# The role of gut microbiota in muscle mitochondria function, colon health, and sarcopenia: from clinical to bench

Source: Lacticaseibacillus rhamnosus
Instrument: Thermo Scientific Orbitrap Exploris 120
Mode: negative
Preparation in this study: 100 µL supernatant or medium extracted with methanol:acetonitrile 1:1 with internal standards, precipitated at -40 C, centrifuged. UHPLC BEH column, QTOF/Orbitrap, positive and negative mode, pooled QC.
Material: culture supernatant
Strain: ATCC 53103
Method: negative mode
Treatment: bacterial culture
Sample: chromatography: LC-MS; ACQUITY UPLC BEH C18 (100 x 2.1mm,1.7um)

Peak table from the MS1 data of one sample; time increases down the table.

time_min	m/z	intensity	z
3.87	297.1	1.2e5	-
3.87	358.1	1.2e5	-
3.87	592.2	9.3e4	-
3.87	343.1	8.6e4	-
3.87	96.0	7.1e4	-
3.88	265.1	1.4e6	-
3.88	200.1	8.2e5	-
3.88	229.0	6.9e5	-
3.88	584.3	6.4e5	1
3.88	301.1	5.7e5	-
3.88	583.3	4.8e5	-
3.88	761.3	3.2e5	1
3.88	236.0	3.0e5	-
3.88	503.7	1.2e5	-
3.88	514.2	9.5e4	-
3.88	853.4	8.1e4	-
3.88	713.8	7.4e4	-
3.88	640.3	6.0e4	-
3.89	237.0	9.9e5	-
3.89	291.0	6.5e5	-
3.89	483.2	3.8e5	-
3.89	392.1	3.8e5	-
3.89	283.3	3.6e5	-
3.89	225.1	3.1e5	-
3.89	459.2	2.3e5	-
3.89	503.2	2.2e5	-
3.89	587.2	2.1e5	1
3.89	548.2	2.1e5	-
3.89	499.2	1.9e5	-
3.89	415.2	1.8e5	-
3.89	547.1	1.5e5	-
3.89	523.3	1.3e5	-
3.89	608.2	9.8e4	-
3.89	482.1	7.4e4	-
3.90	420.2	1.4e6	1
3.90	287.1	1.2e6	-
3.90	798.4	4.8e5	1
3.90	560.3	4.7e5	-
3.90	247.1	4.3e5	-
3.90	460.2	3.5e5	-
3.90	259.1	2.9e5	-
3.90	738.3	2.1e5	-
3.90	348.1	1.5e5	-
3.90	663.8	9.8e4	-
3.90	380.1	8.7e4	-
3.90	442.2	7.3e4	-
3.91	391.1	8.1e5	-
3.91	795.4	3.2e5	1
3.91	614.3	3.0e5	-
3.91	410.1	1.9e5	-
3.91	878.9	1.8e5	1
3.91	378.1	1.8e5	-
3.91	350.1	1.4e5	-
3.91	663.3	1.3e5	1
3.91	672.3	1.0e5	1
3.91	425.2	6.6e4	-
3.91	769.4	5.5e4	-
3.93	627.3	1.1e6	1
3.93	341.1	6.9e5	1
3.93	315.1	6.9e5	-
3.93	648.3	5.9e5	-
3.93	630.3	4.5e5	-
3.93	646.3	4.0e5	1
3.93	648.8	3.5e5	-
3.93	675.3	2.3e5	-
3.93	428.2	2.0e5	-
3.93	452.2	1.9e5	-
3.93	679.8	1.9e5	-
3.93	322.6	1.8e5	-
3.93	879.4	1.7e5	-
3.93	300.1	1.7e5	-
3.93	843.4	1.6e5	-
3.93	843.9	1.6e5	-
3.93	518.2	1.1e5	-
3.93	589.3	9.9e4	-
3.93	572.3	9.0e4	-
3.94	382.1	1.3e6	-
3.94	376.1	8.5e5	-
3.94	233.1	7.0e5	-
3.94	383.1	6.7e5	1
3.94	629.8	6.2e5	-
3.94	406.2	5.9e5	-
3.94	432.7	3.5e5	-
3.94	742.3	2.5e5	1
3.94	866.4	1.6e5	-
3.94	680.3	1.4e5	-
3.94	398.7	1.4e5	-
3.94	145.0	1.4e5	-
3.94	575.2	7.6e4	-
3.95	257.1	1.3e6	-
3.95	600.3	7.1e5	1
3.95	533.2	6.8e5	1
3.95	283.2	3.0e5	-
3.95	286.1	2.6e5	-
3.95	343.7	1.4e5	-
3.95	823.4	1.3e5	-
3.95	869.9	1.2e5	-
3.95	355.1	1.2e5	-
3.95	571.3	1.2e5	-
3.95	285.1	1.2e5	-
3.95	86.0	1.2e5	-
3.95	683.3	1.1e5	-
3.95	463.2	9.3e4	-
3.95	516.2	8.0e4	-
3.95	1131.5	7.3e4	-
3.95	782.4	6.3e4	-
3.95	504.2	5.1e4	-
3.95	749.3	5.0e4	-
3.95	526.2	3.6e4	-
3.96	256.1	1.3e6	-
3.96	650.8	1.1e6	-
3.96	658.3	4.6e5	1
3.96	684.3	4.0e5	-
3.96	540.2	3.4e5	1
3.96	658.8	3.1e5	-
3.96	229.0	3.0e5	-
3.96	224.1	2.1e5	-
3.96	597.3	1.5e5	-
3.96	634.3	1.5e5	-
3.96	531.3	1.4e5	-
3.96	822.9	1.2e5	-
3.96	566.8	1.2e5	-
3.96	739.3	9.6e4	-
3.96	510.7	7.9e4	-
3.96	604.3	6.8e4	-
3.96	602.8	5.4e4	-
3.96	781.9	4.8e4	-
3.96	137.0	4.4e4	-
3.96	366.1	3.9e4	-
3.97	587.3	3.8e5	1
3.97	200.1	3.0e5	-
3.97	438.6	2.7e5	-
3.97	262.1	2.4e5	-
3.97	671.3	1.8e5	-
3.97	784.4	1.6e5	-
3.97	432.2	1.5e5	-
3.97	637.3	1.2e5	1
3.97	590.3	1.1e5	-
3.97	590.8	8.2e4	-
3.97	251.1	7.0e4	-
3.97	716.3	5.9e4	-
3.97	907.9	5.0e4	-
3.98	361.1	1.4e6	-
3.98	459.2	3.6e5	-
3.98	371.1	3.0e5	-
3.98	377.1	2.4e5	-
3.98	149.0	2.1e5	-
3.98	718.4	1.9e5	1
3.98	386.0	1.6e5	-
3.98	668.3	1.5e5	-
3.98	358.7	1.3e5	-
3.98	591.3	8.5e4	-
3.98	765.4	8.1e4	-
3.98	596.3	7.8e4	-
3.98	368.1	6.0e4	-
3.98	498.8	5.5e4	-
3.98	707.4	5.0e4	-
3.99	629.3	1.2e6	-
3.99	580.3	6.5e5	1
3.99	727.3	6.4e5	-
3.99	314.1	6.3e5	-
3.99	295.1	5.2e5	1
3.99	682.3	2.6e5	-
3.99	185.1	2.2e5	-
3.99	110.0	2.1e5	-
3.99	851.4	1.6e5	-
3.99	494.2	1.5e5	-
3.99	663.3	1.4e5	-
3.99	785.3	1.3e5	-
3.99	485.2	1.1e5	-
3.99	545.2	9.1e4	-
3.99	702.3	7.5e4	-
3.99	444.2	6.6e4	-
3.99	598.8	5.7e4	-
3.99	94.0	3.6e4	-
4.00	616.3	9.3e5	1
4.00	336.1	8.1e5	1
4.00	243.1	6.9e5	-
4.00	193.0	5.1e5	-
4.00	299.1	4.0e5	-
4.00	272.1	3.9e5	-
4.00	334.1	3.8e5	-
4.00	766.8	3.8e5	-
4.00	210.1	3.1e5	-
4.00	343.1	3.1e5	1
4.00	204.1	3.0e5	-
4.00	549.3	2.4e5	-
4.00	318.1	2.3e5	-
4.00	688.3	2.2e5	-
4.00	460.2	2.0e5	-
4.00	689.3	1.8e5	-
4.00	851.9	1.6e5	-
4.00	662.8	1.6e5	-
4.00	698.3	1.2e5	-
4.00	512.2	1.1e5	-
4.00	358.1	1.1e5	-
4.00	511.7	9.1e4	-
4.00	674.3	9.0e4	-
4.00	569.2	8.5e4	-
4.00	687.8	7.8e4	-
